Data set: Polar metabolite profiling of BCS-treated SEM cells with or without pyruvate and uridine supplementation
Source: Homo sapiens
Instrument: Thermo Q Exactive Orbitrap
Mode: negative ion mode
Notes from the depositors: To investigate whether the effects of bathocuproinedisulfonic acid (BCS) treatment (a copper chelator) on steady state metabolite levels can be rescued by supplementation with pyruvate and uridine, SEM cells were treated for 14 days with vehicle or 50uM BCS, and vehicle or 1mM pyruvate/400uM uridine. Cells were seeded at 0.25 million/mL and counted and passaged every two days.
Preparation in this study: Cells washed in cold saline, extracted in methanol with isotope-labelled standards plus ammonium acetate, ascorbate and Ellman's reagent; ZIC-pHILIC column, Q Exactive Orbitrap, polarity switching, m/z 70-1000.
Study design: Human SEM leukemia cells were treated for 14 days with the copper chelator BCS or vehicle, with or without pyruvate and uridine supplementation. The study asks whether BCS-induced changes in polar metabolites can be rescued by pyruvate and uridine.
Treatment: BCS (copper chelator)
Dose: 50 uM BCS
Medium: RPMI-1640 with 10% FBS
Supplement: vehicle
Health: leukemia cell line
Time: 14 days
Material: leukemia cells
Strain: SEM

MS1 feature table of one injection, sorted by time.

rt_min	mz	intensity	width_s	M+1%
10.67	206.030	6.8e4	17	-
10.67	358.047	6.5e4	6	-
10.67	112.999	5.9e4	50	-
10.69	333.059	1.0e6	9	12
10.69	363.074	1.7e5	9	-
10.69	294.983	6.9e4	20	-
10.70	277.033	3.9e5	9	6
10.70	367.105	2.6e5	9	17
10.70	174.947	2.5e5	14	-
10.70	201.038	2.5e5	15	-
10.70	177.004	2.5e5	11	-
10.70	239.077	2.4e5	9	15
10.70	179.048	1.3e5	9	-
10.70	396.083	1.2e5	8	-
10.70	143.035	8.7e4	31	-
10.70	361.007	8.7e4	11	-
10.70	225.061	6.9e4	9	-
10.70	185.987	6.9e4	34	-
10.70	170.009	6.8e4	40	-
10.70	217.030	6.6e4	6	-
10.70	357.000	6.2e4	9	-
10.72	397.080	4.6e5	8	13
10.72	365.054	4.2e5	8	12
10.72	379.069	3.7e5	10	-
10.72	359.120	2.8e5	9	15
10.72	283.030	1.9e5	11	-
10.72	394.068	1.6e5	8	-
10.72	319.011	1.2e5	8	-
10.72	254.913	1.0e5	14	-
10.72	396.089	6.7e4	8	-
10.72	161.045	1.3e6	12	7
10.72	395.064	7.8e5	8	14
10.72	259.022	6.5e5	10	10
10.72	320.067	3.4e5	7	-
10.72	194.946	3.4e5	12	-
10.72	216.928	2.7e5	12	-
10.72	299.015	2.6e5	12	10
10.72	125.024	2.0e5	15	-
10.72	215.033	1.7e5	12	-
10.72	285.018	1.6e5	9	-
10.72	314.905	1.5e5	11	-
10.72	141.019	1.1e5	14	-
10.72	364.057	1.1e5	8	-
10.72	174.017	1.0e5	17	-
10.72	229.035	8.9e4	10	-
10.72	198.918	8.5e4	15	-
10.72	373.022	8.0e4	11	-
10.72	314.965	7.2e4	8	-
10.72	193.035	7.1e4	15	-
10.72	378.072	7.0e4	10	-
10.72	236.902	7.0e4	9	-
10.72	273.001	6.3e4	9	-
10.72	133.054	6.3e4	12	-
10.72	293.051	5.8e4	12	-
10.75	349.022	6.2e5	8	-
10.75	275.021	5.7e5	5	10
10.75	333.027	5.4e5	9	10
10.75	351.038	5.3e5	9	7
10.75	375.038	4.5e5	11	11
10.75	316.036	4.0e5	9	-
10.75	309.046	2.9e5	11	14
10.75	176.936	2.3e5	14	-
10.75	364.991	2.3e5	5	-
10.75	315.016	1.8e5	7	5
10.75	349.041	1.8e5	16	-
10.75	307.030	1.7e5	10	-
10.75	332.030	1.6e5	8	-
10.75	348.025	1.5e5	12	-
10.75	350.041	1.5e5	5	-
10.75	374.041	1.5e5	9	-
10.75	236.988	1.4e5	12	-
10.75	170.994	1.3e5	12	-
10.75	274.025	1.1e5	7	-
10.75	221.060	1.1e5	8	-
10.75	492.941	1.0e5	4	-
10.75	305.032	9.4e4	6	-
10.75	308.992	9.3e4	3	-
10.75	406.043	8.6e4	18	-
10.75	159.030	8.4e4	15	-
10.75	386.969	7.9e4	5	-
10.75	357.027	7.7e4	9	-
10.75	321.047	7.4e4	23	-
10.75	392.051	6.6e4	11	-
10.75	381.049	6.4e4	12	-
10.75	155.071	6.2e4	15	-
10.75	118.998	6.1e4	43	-
10.75	314.020	5.7e4	8	-
10.75	159.010	5.6e4	8	-
10.78	133.019	1.2e5	9	-
10.78	270.986	9.1e4	8	-
10.78	273.072	8.4e4	6	-
10.78	219.036	6.9e4	14	-
10.78	336.887	5.9e4	14	-
10.78	570.998	5.8e4	3	-
10.78	564.963	5.8e4	11	21
10.78	173.045	5.4e4	8	-
10.80	116.983	1.2e5	26	-
10.80	345.023	1.1e5	8	-
10.80	303.035	1.1e5	11	-
10.80	109.040	6.7e4	15	-
10.80	275.040	6.1e4	15	-
10.80	154.003	5.9e4	38	-
10.80	265.056	5.6e4	12	-
10.82	343.007	8.0e4	6	-
10.83	168.991	1.2e6	11	-
10.83	380.064	4.5e5	21	-
10.83	112.988	3.6e5	6	-
10.83	127.999	5.7e4	8	-
10.83	246.968	5.7e4	6	-
10.85	123.009	8.8e4	89	-
10.85	138.986	6.0e4	9	-
10.85	135.986	5.6e4	8	-
10.88	445.053	9.1e5	9	12
10.88	115.076	7.6e5	53	-
10.88	407.027	6.9e5	17	16
10.88	425.038	5.9e5	8	14
10.88	74.991	2.0e5	496	-
10.88	389.017	1.4e5	8	-
10.88	406.031	1.3e5	12	-
10.88	159.066	1.0e5	58	-
10.88	404.028	8.2e4	5	-
10.88	131.071	6.7e4	41	-
10.88	234.158	6.0e4	6	-
10.88	348.956	5.5e4	6	-
10.88	113.035	5.5e4	8	-
10.90	393.012	1.8e5	7	-
10.90	123.999	8.7e5	24	-
10.90	377.013	3.7e5	7	14
10.90	112.988	3.5e5	8	-
10.90	197.977	2.2e5	29	-
10.90	135.023	1.6e5	8	-
10.90	424.040	1.4e5	8	-
10.90	197.999	1.0e5	41	-
10.90	198.059	9.6e4	8	-
10.90	168.984	6.3e4	12	-
10.92	249.061	7.6e4	9	-
10.92	390.954	6.3e4	17	-
10.93	135.023	3.0e5	9	-
10.93	326.974	2.3e5	9	-
10.93	134.986	1.3e5	12	-
10.93	135.071	1.2e5	6	-
10.93	263.944	9.6e4	16	-
10.93	480.981	8.2e4	10	-
10.93	74.025	7.2e4	37	-
10.93	135.040	5.6e4	6	-
10.95	328.937	9.5e4	9	-
10.95	474.973	6.6e4	6	-
10.95	121.029	8.1e5	53	-
10.95	228.996	4.7e5	11	9
10.95	378.036	1.5e5	27	-
10.95	163.061	1.2e5	92	-
10.95	262.952	1.1e5	12	-
10.95	437.005	9.4e4	8	-
10.95	556.978	9.2e4	8	-
10.95	183.103	7.3e4	121	-
10.95	200.174	6.2e4	41	-
10.95	96.009	6.2e4	8	-
10.95	558.942	5.9e4	6	-
10.95	116.080	5.6e4	12	-
10.97	289.033	4.9e5	15	8
10.97	459.000	2.9e5	8	18
10.98	437.018	1.2e6	9	14
10.98	117.019	8.0e5	14	-
10.98	135.024	4.2e5	6	-
10.98	157.011	2.3e5	15	-
10.98	452.991	1.4e5	6	-
10.98	185.155	1.3e5	168	-
10.98	93.019	7.1e4	26	-
10.98	163.113	5.9e4	47	-
10.98	142.051	5.9e4	6	-
10.98	244.971	5.7e4	9	-
11.00	497.054	1.9e5	9	19
11.00	135.035	5.8e5	15	17
11.00	88.988	3.5e5	15	-
11.00	182.997	1.9e5	11	-
11.00	158.127	1.4e5	161	-
11.00	178.992	7.6e4	60	-
11.00	422.795	6.8e4	6	-
11.00	535.036	6.4e4	11	-
11.00	245.039	6.4e4	22	-
11.00	141.056	6.0e4	8	-
11.02	261.948	9.6e5	16	-
11.02	456.992	7.0e5	13	-
11.02	307.047	1.5e5	14	-
11.03	99.009	5.4e5	6	-
11.03	415.037	4.3e5	17	16
11.03	365.084	2.5e5	14	12
11.03	108.004	2.0e5	65	-
11.03	438.981	1.7e5	9	-
11.03	534.969	9.5e4	9	26
11.03	72.993	9.3e4	29	-
11.03	357.970	9.1e4	17	-
11.03	105.757	8.4e4	17	-
11.03	217.035	8.3e4	15	-
11.03	833.960	8.1e4	12	-
11.03	197.914	7.1e4	6	-
11.03	187.061	6.3e4	124	-
11.03	125.007	6.0e4	6	-
11.03	103.040	5.9e4	21	-
11.05	423.099	7.2e4	18	-
